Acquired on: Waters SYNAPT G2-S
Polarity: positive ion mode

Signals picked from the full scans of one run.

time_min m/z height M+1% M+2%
4.90 179.063 2.8e2 - -
4.90 117.935 2.4e2 - -
4.90 526.839 2.3e2 - -
4.90 270.915 1.8e2 - -
4.90 374.884 1.7e2 - -
4.91 296.954 5.6e2 - -
4.91 394.885 4.4e2 - -
4.91 374.877 3.4e2 - -
4.91 499.833 3.4e2 - -
4.91 240.963 3.2e2 - -
4.91 422.882 3.1e2 60 -
4.91 258.952 2.9e2 - -
4.91 454.900 2.8e2 - -
4.91 432.878 2.8e2 - -
4.91 198.001 2.1e2 - -
4.93 294.905 5.2e2 - -
4.93 399.855 4.7e2 - -
4.93 328.876 3.7e2 - -
4.93 368.886 3.7e2 - -
4.93 322.909 3.5e2 - -
4.93 309.938 3.1e2 - -
4.93 488.825 3.1e2 - -
4.93 249.416 2.9e2 - -
4.93 333.911 2.5e2 - -
4.93 105.004 2.4e2 - -
4.93 162.949 2.3e2 - -
4.93 104.017 2.2e2 - -
4.93 228.944 2.0e2 - -
4.93 160.007 1.6e2 - -
4.95 393.878 3.7e2 - -
4.95 577.811 3.4e2 - -
4.95 218.928 2.9e2 - -
4.95 235.938 2.3e2 - -
4.95 403.875 2.2e2 - -
4.95 346.939 2.0e2 - -
4.95 412.869 1.7e2 - -
4.96 448.885 4.1e2 - -
4.96 460.876 2.9e2 - -
4.96 111.968 2.3e2 - -
4.96 338.899 2.2e2 - -
4.98 395.878 5.5e2 - -
4.98 202.940 5.3e2 - -
4.98 206.955 4.4e2 - -
4.98 354.857 4.1e2 - -
4.98 211.942 4.0e2 - -
4.98 271.910 3.8e2 - -
4.98 552.801 3.4e2 - -
4.98 378.921 3.3e2 - -
4.98 285.911 2.9e2 - -
4.98 335.168 2.8e2 - -
4.98 432.861 2.8e2 - -
4.98 401.919 2.6e2 - -
4.98 362.872 2.6e2 - -
4.98 290.074 2.4e2 - -
4.98 442.862 2.4e2 - -
4.98 508.868 2.2e2 - -
5.00 268.922 5.6e2 - -
5.00 516.848 2.9e2 - -
5.00 248.935 2.7e2 - -
5.00 272.884 2.6e2 - -
5.00 314.915 2.0e2 - -
5.00 390.942 1.8e2 - -
5.00 330.886 1.8e2 - -
5.00 163.000 1.8e2 - -
5.02 254.946 4.3e2 - -
5.02 311.880 4.1e2 - -
5.02 432.872 2.8e2 - -
5.02 286.958 2.2e2 - -
5.02 432.830 2.0e2 - -
5.02 280.096 1.8e2 - -
5.02 292.903 1.7e2 - -
5.03 212.965 5.3e2 - -
5.03 352.912 3.7e2 - -
5.03 510.859 3.1e2 - -
5.03 578.817 3.0e2 - -
5.03 258.926 2.9e2 - -
5.03 372.883 2.8e2 - -
5.03 476.822 2.3e2 - -
5.03 416.848 2.3e2 - -
5.03 182.963 2.2e2 - -
5.03 134.040 2.1e2 - -
5.05 259.967 4.7e2 - -
5.05 317.935 4.2e2 - -
5.05 342.907 3.8e2 - -
5.05 420.871 3.4e2 - -
5.05 346.926 3.1e2 - -
5.05 612.768 2.9e2 - -
5.05 411.928 2.7e2 - -
5.05 148.949 2.2e2 - -
5.07 329.927 4.0e2 - -
5.07 302.891 3.0e2 - -
5.07 124.956 2.3e2 - -
5.07 177.009 2.3e2 - -
5.10 328.878 4.5e2 - -
5.10 440.867 4.3e2 - -
5.10 102.997 4.1e2 - -
5.10 318.920 4.0e2 - -
5.10 194.118 4.0e2 - -
5.10 112.968 3.7e2 - -
5.10 339.889 3.2e2 - -
